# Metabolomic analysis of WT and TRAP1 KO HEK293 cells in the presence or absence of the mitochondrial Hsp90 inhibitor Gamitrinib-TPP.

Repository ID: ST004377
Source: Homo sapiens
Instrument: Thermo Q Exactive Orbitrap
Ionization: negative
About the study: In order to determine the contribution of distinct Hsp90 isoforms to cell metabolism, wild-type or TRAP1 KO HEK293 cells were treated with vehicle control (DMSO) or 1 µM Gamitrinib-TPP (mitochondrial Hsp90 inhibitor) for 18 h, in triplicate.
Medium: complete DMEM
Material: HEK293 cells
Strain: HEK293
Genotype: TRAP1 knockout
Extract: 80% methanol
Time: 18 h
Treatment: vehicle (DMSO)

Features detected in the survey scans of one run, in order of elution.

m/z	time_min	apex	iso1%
206.049	6.13	5.3e4	24
209.004	6.13	5.1e4	-
265.094	6.13	4.4e4	-
280.957	6.13	2.4e4	-
142.026	6.17	4.7e4	-
141.025	6.17	2.6e4	-
243.062	6.26	6.1e4	-
141.022	6.26	5.3e4	-
177.023	6.26	2.7e4	-
151.061	6.32	5.0e4	-
216.124	6.35	4.4e4	-
195.087	6.37	5.9e4	-
202.109	6.37	4.2e4	-
245.078	6.39	2.9e5	11
281.055	6.39	8.8e4	-
155.033	6.39	7.3e4	-
91.030	6.39	6.1e4	-
172.134	6.39	5.7e4	-
283.052	6.39	3.4e4	-
305.099	6.41	1.2e5	-
158.119	6.41	6.6e4	-
276.145	6.41	5.9e4	-
358.149	6.41	5.2e4	-
232.155	6.41	3.0e4	-
144.103	6.43	3.2e4	-
308.074	6.43	2.9e4	-
242.013	6.43	2.8e4	-
155.010	6.47	2.6e4	-
142.996	6.56	6.7e4	-
232.925	6.59	6.0e4	-
360.990	6.59	3.2e4	-
204.067	6.61	4.7e4	-
338.999	6.61	2.4e4	-
286.974	6.63	8.8e4	-
427.019	6.63	3.3e4	-
352.947	6.70	2.8e4	-
291.008	6.70	2.4e4	-
162.023	6.72	1.9e5	-
522.886	6.72	2.6e4	-
155.009	6.72	2.4e4	-
365.032	6.72	2.4e4	-
381.009	6.74	5.2e4	-
274.037	6.76	8.2e4	-
114.056	6.79	1.7e5	8
277.011	6.79	4.5e4	-
322.114	6.79	3.3e4	-
340.924	6.79	3.1e4	-
463.012	6.79	2.9e4	-
256.996	6.79	2.5e4	-
179.035	6.81	1.4e5	-
410.988	6.81	4.5e4	-
368.977	6.81	4.2e4	-
469.029	6.81	2.8e4	-
314.928	6.81	2.6e4	-
384.951	6.83	2.4e4	-
306.027	6.88	2.3e4	-
147.045	6.92	8.4e4	-
110.976	6.96	7.4e4	-
141.011	6.96	7.2e4	-
164.063	6.99	1.1e5	-
164.061	6.99	5.1e4	-
248.054	7.01	6.6e4	-
164.126	7.01	4.7e4	-
450.016	7.01	2.5e4	-
248.080	7.01	2.5e4	-
222.030	7.03	2.2e5	11
204.064	7.03	1.8e5	10
164.066	7.03	1.5e5	-
433.136	7.03	6.1e4	-
434.042	7.03	4.0e4	-
187.109	7.03	3.0e4	-
169.012	7.03	2.9e4	-
426.055	7.03	2.6e4	-
384.044	7.03	2.5e4	-
260.060	7.05	1.8e5	-
232.059	7.05	7.7e4	-
352.039	7.05	6.3e4	-
368.013	7.05	2.8e4	-
249.049	7.07	2.6e5	10
410.081	7.07	1.1e5	16
262.049	7.07	1.0e5	-
165.069	7.07	1.0e5	-
322.061	7.07	5.5e4	-
344.052	7.07	4.7e4	-
338.037	7.07	3.7e4	-
314.062	7.07	2.9e4	-
328.078	7.09	3.1e5	15
286.067	7.09	1.1e5	-
368.070	7.09	8.4e4	-
224.028	7.09	5.9e4	-
492.084	7.09	5.7e4	-
404.064	7.09	5.0e4	-
450.073	7.09	4.4e4	-
304.033	7.09	3.1e4	-
306.083	7.09	3.1e4	-
235.073	7.09	2.4e4	-
388.087	7.09	2.3e4	-
319.073	7.11	8.9e4	-
146.028	7.11	4.2e4	-
515.139	7.11	3.6e4	-
